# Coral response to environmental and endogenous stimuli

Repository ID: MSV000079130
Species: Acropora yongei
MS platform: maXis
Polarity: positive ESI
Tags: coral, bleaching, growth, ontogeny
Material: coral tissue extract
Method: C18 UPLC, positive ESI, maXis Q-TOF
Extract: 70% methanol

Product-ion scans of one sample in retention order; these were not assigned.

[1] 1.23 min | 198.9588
140.9586:999, 138.9537:671, 174.9731:434, 158.9714:406, 139.9519:387, 176.9815:375, 150.9500:362, 134.9419:321, 156.9635:309, 122.9503:253

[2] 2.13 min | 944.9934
945.0052:999, 793.3684:466, 322.2804:392, 395.4836:351, 792.1973:324, 659.8573:311, 724.6905:297, 732.7005:270, 802.6614:257, 685.9733:250

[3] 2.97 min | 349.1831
349.1845:999, 251.9078:237, 258.9048:230, 230.9321:223, 279.8278:223, 272.9593:220, 293.1527:220, 198.9359:189, 321.1600:175, 307.8934:165

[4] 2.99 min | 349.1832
349.1847:999, 217.0335:126, 281.9593:120, 139.0094:115, 212.9221:113, 276.8927:111, 239.0922:107, 343.3947:101, 220.0933:99, 286.9402:99

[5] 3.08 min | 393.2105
393.2097:999, 289.8941:174, 117.9725:152, 201.0835:143, 330.9161:140, 218.9228:138, 206.9848:133, 315.9104:133, 316.0696:133, 211.0416:128

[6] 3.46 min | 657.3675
657.3708:999, 399.8535:175, 631.4703:172, 359.9262:169, 423.4644:169, 177.0925:162, 329.1571:156, 370.1236:156, 509.5786:150, 257.0763:138

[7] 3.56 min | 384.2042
384.2038:999, 321.9662:274, 180.0684:239, 318.3519:236, 382.1958:225, 269.1388:219, 381.7025:219, 199.0537:215, 223.0822:215, 325.1558:215

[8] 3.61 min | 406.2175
406.2195:999, 302.9963:139, 269.9166:135, 394.9066:135, 262.8747:129, 279.1492:127, 359.2470:121, 265.0831:119, 166.0875:115, 347.2631:113

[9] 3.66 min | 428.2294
428.2288:999, 345.9850:242, 249.1143:233, 425.2140:218, 343.9262:202, 334.3608:199, 425.7202:196, 133.0813:178, 215.1409:178, 373.2049:178

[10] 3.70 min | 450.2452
450.2419:999, 448.2292:197, 210.1206:145, 258.1084:142, 227.0566:140, 354.8477:136, 133.0813:133, 322.8997:124, 177.1105:122, 272.8874:120

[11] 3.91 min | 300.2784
140.1437:999, 209.1522:279, 171.1273:221, 141.1481:188, 221.1575:171, 123.1189:145, 202.1573:143, 112.0839:141, 178.1004:141, 175.0724:138

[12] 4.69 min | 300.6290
253.1350:999, 244.1342:555, 222.1336:470, 198.1874:282, 226.1230:269, 249.0796:237, 230.1359:234, 188.0767:227, 129.0350:224, 135.0815:221

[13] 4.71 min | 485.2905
412.2831:999, 430.2944:604, 337.2531:420, 431.2992:197, 413.2850:185, 319.2504:144, 169.0814:134, 159.1160:133, 474.2510:116, 338.2560:90

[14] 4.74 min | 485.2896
251.1284:999, 238.0664:795, 165.0914:775, 357.8566:734, 393.8357:734, 267.1317:714, 345.1192:714, 362.1310:662, 97.0677:642, 401.3475:642

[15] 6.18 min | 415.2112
133.0631:999, 105.0712:302, 330.8686:184, 324.9011:179, 191.1759:161, 222.9930:151, 135.0027:148, 321.8984:148, 413.1865:143, 123.1157:141

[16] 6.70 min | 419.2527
363.2499:999, 417.2610:889, 150.0300:877, 298.0293:841, 223.9191:828, 280.9517:804, 299.8771:792, 322.3604:780, 340.1323:780, 347.0563:780

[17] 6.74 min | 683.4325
683.4308:999, 237.1217:186, 322.1783:180, 353.1589:173, 241.1131:167, 312.9851:167, 504.9937:161, 527.8630:161, 99.0424:154, 162.0980:151

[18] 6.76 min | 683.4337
683.4282:999, 465.1629:165, 254.9745:162, 373.1659:160, 293.1935:152, 629.1567:152, 223.0793:142, 585.7352:139, 245.2278:134, 226.9003:131

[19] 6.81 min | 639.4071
639.4070:999, 335.2274:92, 293.1733:82, 155.1082:78, 589.4070:77, 431.2444:73, 445.1835:72, 295.1633:69, 462.3264:69, 123.0430:68

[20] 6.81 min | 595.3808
595.3816:999, 158.9612:193, 324.8908:122, 190.0935:121, 199.0933:115, 315.1505:113, 539.9798:107, 257.1021:105, 407.2137:105, 109.0663:101

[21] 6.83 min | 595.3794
595.3768:999, 308.8649:124, 417.8275:122, 347.2221:120, 389.8329:117, 158.9761:115, 517.3439:113, 426.2126:111, 380.4362:108, 107.9632:104

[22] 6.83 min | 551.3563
551.3555:999, 549.3892:120, 169.0449:119, 395.2742:101, 135.0929:96, 367.3606:91, 376.8618:91, 270.3110:88, 446.8222:88, 335.1360:85

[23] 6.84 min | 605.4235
605.4205:999, 264.1344:134, 309.1658:134, 184.0750:130, 195.0978:128, 320.1478:116, 370.8820:114, 384.8547:114, 263.1553:110, 365.1934:108

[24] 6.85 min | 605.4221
605.4180:999, 392.8607:160, 347.2335:158, 589.4213:151, 220.1406:139, 327.1797:137, 437.2742:137, 90.9743:135, 523.8375:135, 248.9381:130

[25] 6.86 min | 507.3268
507.3283:999, 422.8218:243, 243.1273:217, 417.3398:186, 421.2192:166, 233.1179:164, 505.3179:161, 171.1083:158, 210.0771:158, 348.2578:158

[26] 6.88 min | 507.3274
507.3258:999, 417.3192:134, 402.1250:112, 505.2858:92, 421.2108:87, 373.2314:83, 331.1911:81, 203.0949:80, 356.8293:80, 171.0614:78

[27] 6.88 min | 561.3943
561.3929:999, 405.2358:198, 531.5037:174, 179.8042:161, 419.2118:161, 334.9029:159, 304.8802:154, 335.1761:146, 202.1317:144, 288.9731:144

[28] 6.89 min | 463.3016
463.3040:999, 275.2360:152, 250.8381:120, 195.1022:118, 342.8490:111, 347.3260:109, 337.2378:108, 287.1289:104, 309.1238:104, 186.0894:101

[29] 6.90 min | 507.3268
507.3303:999, 446.3216:116, 340.4027:112, 221.1100:105, 336.1823:100, 505.3463:100, 107.9673:96, 115.0530:96, 378.8230:96, 305.2033:94

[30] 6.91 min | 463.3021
463.2968:999, 377.1954:184, 46.9198:120, 349.2237:109, 199.0902:107, 197.9910:104, 419.1668:102, 107.9673:100, 323.1386:100, 307.1394:98

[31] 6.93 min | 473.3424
473.3441:999, 264.2155:99, 123.0783:81, 277.2075:80, 200.0885:74, 376.2520:71, 361.0865:70, 368.8958:67, 223.0587:65, 158.9612:64

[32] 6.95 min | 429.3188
429.3196:999, 311.2959:289, 315.1964:176, 111.0790:150, 140.9613:145, 364.1254:133, 370.8781:117, 261.1221:111, 312.3653:111, 303.0897:102

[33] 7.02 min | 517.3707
517.3715:999, 293.1780:94, 123.0385:86, 289.1930:86, 350.9478:86, 114.0604:84, 158.9610:84, 405.2719:81, 137.0593:79, 239.0960:79

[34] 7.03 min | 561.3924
293.1721:999, 294.1710:239, 561.3991:213, 281.1410:207, 262.9004:184, 559.0123:184, 227.1462:181, 406.2661:178, 475.3609:178, 334.1785:169

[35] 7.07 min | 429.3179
429.3190:999, 163.1133:73, 359.2591:69, 313.2179:68, 292.9353:66, 404.8923:66, 163.0370:64, 173.0850:64, 109.0623:63, 255.1246:58

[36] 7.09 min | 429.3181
429.3187:999, 368.3880:178, 291.1224:169, 157.0002:166, 289.2070:158, 340.3557:149, 147.1188:146, 236.8675:146, 315.0907:146, 350.2069:144

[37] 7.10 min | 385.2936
385.2939:999, 324.3271:200, 133.0997:195, 300.8734:195, 269.9758:163, 123.1204:160, 271.1772:160, 179.1113:149, 327.8536:149, 118.9734:146

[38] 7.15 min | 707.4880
707.4844:999, 479.3218:154, 537.3232:154, 183.0584:148, 456.8350:148, 705.2675:145, 705.3422:145, 439.1902:140, 226.9482:137, 401.2234:137

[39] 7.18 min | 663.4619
663.4707:999, 191.0746:134, 604.7402:125, 491.2563:115, 433.2227:113, 417.2714:111, 534.1003:111, 561.4064:107, 607.2584:102, 231.1686:96

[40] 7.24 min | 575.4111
575.4125:999, 309.3024:81, 312.9919:71, 328.1631:71, 340.8694:66, 334.4006:65, 237.8207:62, 349.1830:61, 303.1557:59, 330.8835:59

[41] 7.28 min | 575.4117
575.4104:999, 407.8842:213, 308.9069:196, 361.2375:186, 512.8452:186, 108.0501:175, 273.1466:175, 420.8105:172, 336.8468:162, 367.8871:162

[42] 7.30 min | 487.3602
487.3600:999, 251.0807:105, 253.1378:101, 359.2505:95, 321.8092:88, 485.2563:85, 384.1599:84, 433.2712:84, 449.2273:84, 167.0969:81

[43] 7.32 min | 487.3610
487.3604:999, 247.1450:52, 365.1628:51, 175.1497:49, 290.0328:47, 321.9163:44, 209.0743:43, 288.8850:41, 151.1456:40, 296.8715:34

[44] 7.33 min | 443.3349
443.3363:999, 331.1135:151, 161.1313:111, 189.0212:106, 441.2697:101, 279.2055:99, 225.1828:96, 241.8982:96, 437.1823:96, 139.0750:94

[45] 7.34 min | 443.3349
443.3335:999, 164.0802:68, 153.0896:54, 135.0027:51, 336.2263:49, 329.0938:48, 179.1137:47, 253.0620:47, 309.8625:45, 330.2140:44

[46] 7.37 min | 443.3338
443.3325:999, 182.0851:86, 383.1974:85, 135.0097:83, 139.0774:83, 300.8419:81, 158.9661:79, 253.1444:79, 289.1627:79, 247.2015:78

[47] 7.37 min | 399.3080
399.3068:999, 287.1256:170, 143.1055:144, 137.1316:94, 188.1175:84, 228.0139:80, 379.8893:77, 51.0008:74, 316.1616:73, 169.8999:72

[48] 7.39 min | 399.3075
399.3083:999, 120.9898:147, 231.0867:114, 198.1146:111, 111.0792:109, 283.2710:107, 107.0843:102, 189.1454:102, 136.1245:100, 197.9941:96

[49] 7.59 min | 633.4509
633.4497:999, 269.1810:207, 187.1494:204, 438.9146:188, 177.0923:182, 259.9172:175, 321.1987:172, 338.2505:172, 563.3866:172, 128.9579:166

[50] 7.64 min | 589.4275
589.4266:999, 333.2925:101, 491.3701:95, 109.1036:87, 335.2491:85, 135.0028:84, 158.9661:81, 373.8738:81, 279.0992:79, 587.3646:76

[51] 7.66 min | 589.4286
589.4282:999, 378.3260:330, 347.1964:173, 333.2962:170, 306.8643:152, 527.4010:147, 368.8423:142, 413.2234:142, 561.2405:129, 335.2893:126

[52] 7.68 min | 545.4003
545.3993:999, 343.9479:177, 345.4221:169, 171.0067:163, 377.2715:160, 277.1377:158, 543.3604:158, 291.0132:155, 319.1160:155, 325.8993:144

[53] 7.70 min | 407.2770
407.2759:999, 295.1520:469, 281.1714:300, 149.0205:197, 164.0599:171, 249.1265:169, 323.2248:158, 321.1708:137, 259.0778:128, 295.1153:128

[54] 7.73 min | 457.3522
457.3495:999, 158.9664:146, 162.9811:122, 255.1218:116, 127.0444:112, 231.0777:112, 107.0884:111, 261.1516:103, 349.1055:103, 307.1471:100

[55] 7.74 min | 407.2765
407.2783:999, 405.2171:180, 281.1678:170, 295.1523:160, 367.1020:151, 359.3080:124, 149.0952:122, 359.2589:122, 253.0910:120, 401.7268:118

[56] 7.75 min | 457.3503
457.3494:999, 148.0981:117, 321.1962:112, 294.9414:110, 295.1958:107, 386.1332:105, 455.2211:105, 174.9068:102, 152.0722:95, 373.2975:87

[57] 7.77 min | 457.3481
457.3463:999, 203.1037:116, 261.1258:116, 455.2907:114, 256.8980:109, 259.0973:105, 311.0869:105, 402.3811:105, 228.1976:103, 411.2924:102

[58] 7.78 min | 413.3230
413.3229:999, 109.0622:140, 138.0632:138, 249.1079:127, 149.0247:125, 217.1076:125, 252.0630:125, 313.2141:122, 197.0768:118, 274.8932:109

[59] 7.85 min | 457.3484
457.3478:999, 213.0936:158, 338.2109:150, 220.9421:135, 397.2356:130, 192.0715:120, 357.3034:113, 253.1413:111, 357.0853:111, 125.0646:109

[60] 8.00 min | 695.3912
695.3963:999, 288.9181:221, 253.1067:150, 226.9456:145, 217.9377:140, 105.0674:133, 202.9988:133, 522.7545:133, 558.8202:133, 209.0747:130

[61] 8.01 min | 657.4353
267.1218:999, 323.1864:625, 433.1876:491, 415.1794:415, 268.1270:267, 379.2476:260, 527.2972:225, 529.2998:189, 324.1906:155, 471.2386:153

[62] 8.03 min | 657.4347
267.1246:999, 323.1860:883, 433.1862:360, 415.1751:277, 527.3047:246, 324.1927:223, 371.1859:135, 583.3485:126, 416.1804:122, 301.0947:120

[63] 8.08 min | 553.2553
553.2571:999, 107.9655:158, 328.8850:134, 157.0052:132, 158.9714:120, 428.8098:118, 109.0996:116, 323.2216:116, 550.3723:114, 323.8839:104

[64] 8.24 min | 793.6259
250.1752:999, 221.1752:938, 184.0758:805, 266.1712:364, 408.3061:364, 251.1819:197, 295.2008:194, 407.2740:179, 222.1773:176, 210.1261:173

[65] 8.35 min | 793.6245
221.1753:999, 250.1798:611, 266.1719:296, 362.3015:249, 222.1753:247, 150.0907:218, 184.0789:210, 408.3116:144, 541.1322:127, 183.0560:125

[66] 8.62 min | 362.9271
226.9489:999, 361.1477:545, 361.2385:529, 343.1668:495, 308.1422:479, 181.0932:453, 305.2112:453, 301.2121:428, 343.3069:386, 360.2330:386

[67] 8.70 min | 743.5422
385.2378:999, 158.9646:293, 184.0698:208, 151.0749:205, 386.2341:192, 451.8513:180, 687.5342:180, 336.9151:167, 426.8543:167, 353.1514:164

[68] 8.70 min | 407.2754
268.3106:999, 158.1969:933, 135.0059:880, 176.1116:789, 389.2285:723, 242.2795:697, 336.9898:697, 186.2227:670, 253.1383:670, 284.3270:605

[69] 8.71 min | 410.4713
410.4711:999, 242.2853:120, 184.0750:108, 249.1828:80, 237.1091:76, 166.9940:72, 150.1416:67, 186.2216:63, 238.2136:60, 277.1343:60

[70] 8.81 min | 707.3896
707.3922:999, 369.9096:184, 268.8553:154, 185.0756:149, 136.0107:147, 353.2561:147, 364.8820:140, 236.9256:129, 158.9637:122, 413.2600:122

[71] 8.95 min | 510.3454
510.3435:999, 404.7834:217, 508.5369:185, 184.8914:182, 374.9096:173, 135.0745:161, 377.2098:161, 312.8440:158, 190.9285:155, 225.0515:152

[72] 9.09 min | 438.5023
438.5021:999, 270.3114:77, 107.9640:64, 251.1274:47, 287.0959:47, 123.0433:45, 407.2144:44, 371.1591:44, 227.0838:42, 111.0437:38

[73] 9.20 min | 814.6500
477.3161:999, 478.3159:349, 226.9505:210, 320.8536:157, 289.9316:145, 158.9685:136, 184.0765:128, 306.8853:128, 336.9334:128, 200.9522:123

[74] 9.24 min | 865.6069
495.2987:999, 393.2954:732, 474.3550:463, 496.3001:378, 394.3017:311, 413.2643:222, 391.2871:129, 475.3535:122, 209.0863:115, 434.3209:96

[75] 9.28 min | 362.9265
158.9644:999, 226.9510:368, 90.9756:338, 231.0507:328, 194.0878:318, 192.1877:313, 220.1381:267, 131.0346:257, 315.0627:257, 224.8819:242

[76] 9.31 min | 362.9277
158.9649:999, 361.2407:326, 90.9746:269, 133.1024:269, 226.9524:241, 150.1302:225, 361.1788:219, 231.0603:213, 233.0794:208, 232.0596:185

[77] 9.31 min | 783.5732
413.2671:999, 393.2952:891, 226.9514:627, 391.2743:236, 414.2670:230, 394.3026:225, 200.9574:172, 135.0093:166, 184.0948:166, 392.3064:164

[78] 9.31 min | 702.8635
226.9526:999, 362.9236:292, 394.2995:185, 414.2493:185, 354.8414:180, 414.2817:180, 227.9594:171, 413.2859:171, 176.9425:168, 294.9293:168

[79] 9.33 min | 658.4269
658.4321:999, 274.1465:285, 292.1566:235, 497.8254:161, 201.1267:145, 289.1505:133, 487.2870:130, 466.8538:128, 605.8239:128, 310.1720:126

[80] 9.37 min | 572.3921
572.3913:999, 266.1400:392, 248.1277:219, 460.2714:212, 317.1721:152, 512.3657:129, 400.2510:125, 267.1538:118, 317.2040:99, 318.1724:99

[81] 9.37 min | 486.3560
486.3560:999, 374.2294:647, 375.2333:514, 262.1089:199, 158.9635:127, 265.2105:121, 280.8987:121, 245.0015:119, 375.1887:110, 95.0900:104

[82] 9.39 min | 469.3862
469.3895:999, 129.9898:105, 175.1546:63, 275.2436:62, 301.1330:60, 231.1326:59, 125.0939:57, 158.9667:56, 181.0801:55, 268.9637:55

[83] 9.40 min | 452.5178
452.5186:999, 123.0809:196, 158.9717:94, 200.9600:92, 240.9716:89, 237.0181:86, 214.2549:84, 325.1680:80, 371.1748:78, 261.1811:76

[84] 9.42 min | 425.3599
425.3603:999, 356.2512:142, 147.0030:140, 408.1422:140, 423.2070:140, 240.9216:137, 105.0347:134, 184.8971:124, 385.1912:121, 252.8851:115

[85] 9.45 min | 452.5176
452.5186:999, 229.2659:138, 228.2756:135, 189.0195:133, 413.2697:124, 242.2795:120, 317.1676:117, 391.8202:110, 244.9882:99, 270.3224:92

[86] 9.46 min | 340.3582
340.3573:999, 96.0859:144, 338.3419:132, 325.1742:130, 241.0666:125, 251.1662:123, 256.0214:123, 205.0738:105, 158.1517:102, 271.3245:102

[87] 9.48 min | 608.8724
200.9521:999, 202.9674:367, 336.9321:287, 606.4387:268, 177.0821:200, 158.9662:184, 409.2885:180, 488.3135:174, 226.9454:168, 606.5612:168

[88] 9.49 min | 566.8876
226.9514:999, 158.9656:594, 140.9638:190, 228.9526:186, 251.1252:186, 432.8452:183, 281.1645:170, 190.9258:164, 481.2632:164, 382.8743:154

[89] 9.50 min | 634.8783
226.9513:999, 294.9405:308, 150.1282:217, 200.9424:173, 260.9262:146, 217.1215:140, 424.2759:140, 264.1282:135, 545.4876:132, 294.2169:129

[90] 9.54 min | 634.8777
226.9529:999, 158.9633:401, 294.9353:161, 263.1190:148, 402.3176:135, 625.9080:124, 200.9541:118, 420.8688:116, 477.2297:113, 430.8443:109

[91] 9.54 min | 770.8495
226.9528:999, 184.0731:414, 185.0797:324, 294.9385:263, 430.9123:200, 258.9117:187, 305.1764:173, 227.9543:170, 402.1938:154, 424.8794:145

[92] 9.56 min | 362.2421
362.2409:999, 90.9782:244, 147.1044:177, 203.0188:167, 158.9664:151, 149.0199:116, 263.1140:98, 170.0974:95, 348.1989:86, 119.0799:79

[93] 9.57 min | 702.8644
226.9529:999, 294.9367:288, 158.9629:178, 200.9568:138, 331.1955:132, 303.8878:125, 228.9590:123, 311.9195:120, 362.9209:120, 434.9019:120

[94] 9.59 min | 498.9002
158.9639:999, 226.9545:303, 125.0314:187, 159.9656:164, 267.1061:164, 294.8698:158, 184.8864:155, 294.3369:155, 168.0041:152, 496.2047:133

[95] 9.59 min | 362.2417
362.2409:999, 158.9654:246, 161.0231:159, 142.9582:143, 295.1091:136, 360.3652:134, 226.9587:131, 240.0553:129, 123.0785:127, 90.9763:104

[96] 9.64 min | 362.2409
362.2405:999, 158.9653:283, 112.0757:189, 251.1255:183, 151.1214:166, 242.0505:163, 176.9817:160, 254.2320:140, 213.0473:135, 91.0522:126

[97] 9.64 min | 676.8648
200.9527:999, 226.9540:258, 336.9279:250, 158.9614:201, 418.8501:136, 312.1655:130, 456.8190:126, 673.4916:122, 377.1602:120, 163.8333:114

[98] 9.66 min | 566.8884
226.9507:999, 158.9631:697, 454.4600:142, 532.3661:122, 227.9563:115, 239.9613:110, 190.9145:108, 193.0515:108, 179.0656:104, 243.9484:104

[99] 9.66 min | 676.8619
200.9520:999, 336.9272:589, 158.9632:541, 268.9395:323, 252.9699:282, 201.9549:249, 373.2695:246, 404.9311:235, 399.2126:219, 197.1181:212

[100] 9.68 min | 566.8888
226.9524:999, 158.9648:682, 564.3809:128, 151.0798:99, 312.1971:99, 284.1427:93, 533.3507:87, 511.1711:85, 228.9589:84, 532.3676:81

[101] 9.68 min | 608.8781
200.9538:999, 336.9251:256, 226.9577:198, 606.4077:196, 205.0997:182, 272.0071:155, 334.8125:145, 353.2826:131, 323.0392:129, 404.9402:127

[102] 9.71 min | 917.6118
581.2355:999, 471.2412:911, 637.3018:750, 527.2991:669, 693.3591:637, 528.2969:594, 415.1734:482, 694.3713:427, 638.3014:317, 731.4131:281

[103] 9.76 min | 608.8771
336.9275:999, 605.4114:977, 606.4051:893, 200.9518:809, 226.9509:490, 404.9101:240, 268.9400:228, 606.5368:203, 235.1308:190, 201.9678:184

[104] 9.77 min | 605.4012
605.4035:999, 200.9515:306, 225.0746:249, 493.2664:203, 136.1102:125, 243.9360:117, 545.3813:115, 494.2701:108, 207.0656:106, 420.2063:105

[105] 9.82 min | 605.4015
605.3979:999, 225.0762:375, 200.9510:207, 545.3777:207, 433.2556:88, 493.2951:82, 124.0470:69, 207.0640:66, 547.4031:65, 197.0804:64

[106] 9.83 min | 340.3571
340.3543:999, 158.1533:305, 125.1021:196, 102.0917:185, 270.2791:185, 103.0935:166, 261.1153:150, 313.1603:147, 285.0482:142, 116.1034:136

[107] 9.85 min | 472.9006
200.9505:999, 471.3253:430, 135.1208:388, 217.1714:361, 377.2294:351, 407.2820:330, 267.1220:287, 318.8000:271, 137.0618:229, 163.0699:223

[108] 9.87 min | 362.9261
158.9664:999, 226.9528:663, 175.0147:607, 149.0296:591, 240.0542:448, 306.2097:440, 97.0698:407, 238.0483:400, 90.9934:392, 233.0575:376

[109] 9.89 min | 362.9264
262.9106:999, 176.9817:963, 240.0554:909, 229.2150:838, 226.9536:802, 230.0559:802, 158.9659:784, 220.1026:784, 213.0881:749, 90.9782:713

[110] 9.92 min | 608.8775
200.9547:999, 606.3972:329, 158.9633:217, 606.4388:214, 123.0564:208, 336.9268:205, 236.1575:193, 337.9214:187, 301.1290:178, 302.9206:175

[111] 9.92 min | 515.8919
226.9515:999, 442.2536:585, 158.9632:544, 243.9450:408, 343.2219:384, 513.3858:384, 128.9538:355, 199.0577:349, 129.9841:343, 150.1298:337

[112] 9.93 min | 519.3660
519.3647:999, 407.2381:409, 408.2315:151, 409.2450:81, 106.9667:77, 291.0811:74, 181.0365:63, 457.3073:63, 460.4285:57, 449.2401:56

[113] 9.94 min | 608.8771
200.9528:999, 226.9506:202, 336.9278:156, 270.9736:108, 578.8056:101, 134.9888:97, 339.8596:97, 337.9274:94, 409.2478:94, 301.1491:92

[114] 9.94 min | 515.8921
158.9628:999, 107.9674:695, 337.8630:366, 408.7729:360, 150.0953:335, 200.9564:335, 407.2403:323, 181.0563:316, 183.0504:316, 242.8421:316

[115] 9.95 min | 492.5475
492.5487:999, 158.9610:335, 397.7906:176, 267.1542:165, 179.0684:156, 135.0049:148, 242.2822:148, 425.2106:145, 490.3336:140, 358.1425:134

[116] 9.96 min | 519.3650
519.3665:999, 407.2398:428, 517.3646:419, 295.1123:159, 446.4025:114, 339.0829:112, 459.3230:109, 271.3117:107, 160.9700:105, 216.9194:102

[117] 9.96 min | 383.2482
315.2098:999, 342.2224:390, 217.1061:294, 317.2090:294, 344.2214:250, 258.1372:235, 261.1476:204, 316.2168:201, 245.1285:186, 120.9899:168

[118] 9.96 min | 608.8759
200.9518:999, 158.9652:246, 336.9169:214, 605.4498:136, 277.1482:131, 497.3045:131, 354.0984:127, 137.0922:122, 393.2913:122, 129.9909:117
